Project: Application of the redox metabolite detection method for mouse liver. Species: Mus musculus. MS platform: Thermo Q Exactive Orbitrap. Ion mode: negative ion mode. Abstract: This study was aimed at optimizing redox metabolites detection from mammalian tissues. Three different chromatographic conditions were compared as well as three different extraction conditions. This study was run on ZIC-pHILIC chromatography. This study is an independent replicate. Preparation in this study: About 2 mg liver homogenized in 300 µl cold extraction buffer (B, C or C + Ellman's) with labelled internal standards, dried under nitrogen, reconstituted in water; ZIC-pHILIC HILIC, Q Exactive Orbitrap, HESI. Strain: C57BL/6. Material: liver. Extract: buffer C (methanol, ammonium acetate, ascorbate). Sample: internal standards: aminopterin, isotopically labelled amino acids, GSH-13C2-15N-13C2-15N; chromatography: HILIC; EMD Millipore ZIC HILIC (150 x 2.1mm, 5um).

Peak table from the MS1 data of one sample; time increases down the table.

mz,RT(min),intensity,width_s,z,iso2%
387.010,10.79,9.2e4,15,-,-
346.948,10.79,5.1e4,20,-,-
100.040,10.79,4.7e4,304,-,-
446.933,10.79,4.7e4,20,-,-
149.009,10.79,3.7e4,18,-,-
145.123,10.79,3.5e4,177,-,-
274.141,10.79,2.9e4,10,-,-
440.916,10.79,2.3e4,18,-,-
141.056,10.79,2.2e4,37,-,-
408.992,10.81,6.7e4,14,-,-
489.027,10.81,5.6e4,11,-,-
326.974,10.82,1.8e5,18,-,-
199.001,10.82,8.5e4,15,-,-
549.063,10.82,3.7e4,11,-,-
142.051,10.82,3.0e4,85,-,-
203.068,10.82,2.9e4,9,-,-
579.074,10.82,2.8e4,10,-,-
179.989,10.82,2.5e4,15,-,-
280.207,10.82,2.2e4,10,-,-
544.909,10.82,2.0e4,11,-,-
94.030,10.82,2.0e4,31,-,-
135.025,10.86,1.3e5,20,-,-
135.024,10.86,1.2e5,9,-,-
212.033,10.86,1.0e5,15,-,-
519.037,10.86,9.1e4,10,-,-
88.988,10.86,8.5e4,22,-,-
135.023,10.86,5.0e4,18,-,-
307.115,10.86,3.5e4,10,-,-
503.162,10.86,3.4e4,25,-,-
342.939,10.86,3.0e4,16,-,-
154.087,10.86,2.9e4,28,-,-
350.042,10.86,2.8e4,10,-,-
168.013,10.86,2.7e4,81,-,-
266.151,10.86,2.7e4,4,-,-
123.009,10.86,2.7e4,72,-,-
410.063,10.86,2.6e4,6,-,-
307.048,10.86,2.5e4,14,-,-
299.015,10.86,2.3e4,13,-,-
309.992,10.86,2.3e4,21,-,-
134.988,10.86,2.2e4,22,-,-
511.008,10.86,2.2e4,7,-,-
541.018,10.86,2.1e4,7,-,-
279.053,10.86,2.1e4,13,-,-
390.037,10.88,1.3e5,8,-,-
367.052,10.88,1.0e5,8,-,-
411.059,10.88,1.0e5,6,-,-
351.038,10.88,8.3e4,9,-,-
381.049,10.88,4.5e4,4,-,-
395.065,10.88,3.4e4,7,-,-
415.037,10.90,1.1e5,14,1,-
456.993,10.90,7.0e4,13,1,-
379.033,10.90,6.7e4,7,-,-
473.170,10.90,5.6e4,15,-,-
169.087,10.90,5.1e4,175,-,-
150.002,10.90,3.9e4,186,-,-
72.993,10.90,3.8e4,33,-,-
519.191,10.90,3.0e4,13,-,-
501.200,10.90,2.7e4,9,-,-
126.020,10.90,2.6e4,31,-,-
326.962,10.90,2.3e4,24,-,-
452.984,10.90,2.2e4,14,-,-
555.108,10.90,2.2e4,8,-,-
348.956,10.92,1.3e5,22,-,-
459.001,10.92,8.7e4,13,-,-
263.976,10.92,2.9e4,27,-,-
437.019,10.93,1.7e5,13,1,-
387.118,10.93,8.2e4,13,1,-
319.044,10.93,6.4e4,13,-,-
446.057,10.93,5.5e4,11,-,-
535.037,10.93,4.5e4,18,-,-
370.938,10.93,3.4e4,7,-,-
159.066,10.93,3.3e4,92,-,-
160.962,10.93,3.1e4,15,-,-
135.038,10.93,2.9e4,18,-,-
262.972,10.93,2.8e4,20,-,-
264.474,10.93,2.7e4,14,-,-
253.086,10.93,2.7e4,11,-,-
480.983,10.93,2.6e4,19,-,-
284.954,10.93,2.6e4,27,-,-
163.113,10.93,2.5e4,55,-,-
125.900,10.93,2.2e4,9,-,-
133.066,10.93,2.0e4,11,-,-
527.957,10.95,1.1e5,18,1,-
263.475,10.97,1.6e5,16,-,-
310.988,10.97,7.9e4,26,-,-
685.011,10.97,6.8e4,15,1,-
206.989,10.97,4.9e4,28,-,-
239.004,10.97,4.6e4,22,-,-
135.037,10.97,3.7e4,18,-,-
244.962,10.97,2.6e4,16,-,-
588.034,10.97,2.6e4,13,-,-
97.029,10.97,2.6e4,112,-,-
795.057,10.97,2.4e4,9,-,-
545.968,10.97,2.3e4,9,-,-
364.921,10.97,2.2e4,24,-,-
468.915,10.97,2.2e4,21,-,-
325.520,11.01,1.2e5,11,-,-
652.048,11.01,7.9e4,13,-,-
290.971,11.01,2.8e4,8,-,-
706.993,11.01,2.7e4,13,-,-
529.957,11.01,2.3e4,9,-,-
609.012,11.03,2.3e4,11,-,-
587.031,11.04,1.1e5,12,-,-
135.025,11.04,5.9e4,13,-,-
424.978,11.04,2.4e4,11,-,-
326.021,11.04,2.1e4,11,-,-
228.984,11.04,2.1e4,11,-,-
286.060,11.08,1.2e5,9,-,-
351.057,11.08,6.3e4,4,-,-
189.052,11.08,6.3e4,15,-,-
385.063,11.08,3.8e4,20,-,-
332.063,11.08,3.7e4,9,-,-
166.015,11.08,2.1e4,11,-,-
482.010,11.12,5.2e4,13,-,-
570.074,11.12,4.0e4,14,1,-
254.989,11.12,3.3e4,31,-,-
140.035,11.12,3.2e4,28,-,-
93.019,11.12,2.8e4,13,-,-
536.068,11.12,2.4e4,12,-,-
440.028,11.12,2.2e4,8,-,-
159.103,11.12,2.1e4,15,-,-
179.989,11.12,2.1e4,44,-,-
579.987,11.12,2.0e4,13,-,-
384.033,11.14,1.8e5,13,1,-
460.028,11.14,3.1e4,13,-,-
388.966,11.14,2.3e4,26,-,-
365.037,11.14,2.2e4,12,-,-
558.066,11.15,1.7e5,27,1,-
282.084,11.15,6.3e4,15,-,-
406.015,11.15,4.8e4,11,-,-
230.997,11.15,3.5e4,5,-,-
592.056,11.15,3.3e4,14,-,-
162.960,11.15,2.6e4,11,-,-
383.047,11.15,2.1e4,11,-,-
359.043,11.17,3.4e4,20,-,-
764.055,11.19,2.6e4,15,-,-
467.045,11.23,7.9e4,13,-,-
622.083,11.23,6.5e4,9,1,-
139.076,11.23,2.2e4,20,-,-
620.023,11.25,3.8e4,13,-,-
310.008,11.25,2.7e4,14,-,-
644.065,11.25,2.2e4,11,-,-
519.052,11.26,1.2e5,10,1,-
199.001,11.26,1.2e5,15,-,-
357.000,11.26,1.1e5,12,-,-
160.962,11.26,7.4e4,18,-,-
489.027,11.26,4.3e4,14,-,-
138.980,11.26,3.2e4,15,-,-
337.000,11.26,3.2e4,12,-,-
127.004,11.26,2.6e4,81,-,-
427.076,11.26,2.6e4,13,-,-
236.948,11.26,2.3e4,14,-,-
114.020,11.26,2.2e4,22,-,-
476.958,11.26,2.1e4,10,-,-
349.054,11.28,9.3e4,15,1,-
541.034,11.28,4.9e4,11,-,-
184.986,11.30,1.4e5,22,-,-
378.982,11.30,9.4e4,15,1,-
118.999,11.30,8.4e4,18,-,-
447.063,11.30,4.2e4,12,-,-
375.038,11.30,3.9e4,4,-,-
368.056,11.30,2.8e4,15,-,-
511.008,11.30,2.4e4,12,-,-
435.055,11.30,2.3e4,11,-,-
220.983,11.30,2.3e4,10,-,-
299.044,11.30,2.0e4,18,-,-
289.068,11.34,8.8e4,10,-,-
96.977,11.34,8.4e4,24,-,-
212.955,11.34,4.0e4,18,-,-
126.020,11.34,3.1e4,11,-,-
271.057,11.34,3.1e4,11,-,-
141.056,11.34,2.7e4,13,-,-
148.033,11.34,2.3e4,31,-,-
481.001,11.34,2.1e4,12,-,-
168.981,11.37,3.5e4,9,-,-
429.088,11.37,2.8e4,15,-,-
199.134,11.37,2.3e4,28,-,-
580.048,11.37,2.1e4,20,-,-
371.539,11.41,9.3e4,14,2,-
326.074,11.41,7.8e4,9,2,-
268.050,11.41,7.4e4,13,-,-
356.387,11.41,7.0e4,8,-,-
653.158,11.41,6.6e4,11,1,-
744.087,11.41,5.9e4,15,1,-
253.002,11.41,3.9e4,12,-,-
294.180,11.41,2.7e4,8,-,-
280.873,11.41,2.7e4,27,-,-
221.182,11.41,2.7e4,18,-,-
309.174,11.41,2.1e4,19,-,-
234.992,11.41,2.0e4,10,-,-
535.585,11.43,6.9e4,15,2,-
351.057,11.45,1.5e5,9,1,-
286.060,11.45,9.8e4,8,-,-
177.029,11.45,8.3e4,33,-,-
332.063,11.45,4.7e4,12,-,-
258.891,11.48,4.6e4,16,-,-
267.038,11.48,3.2e4,13,-,-
546.075,11.48,2.9e4,13,-,-
380.048,11.48,2.5e4,16,-,-
244.906,11.48,2.3e4,15,-,-
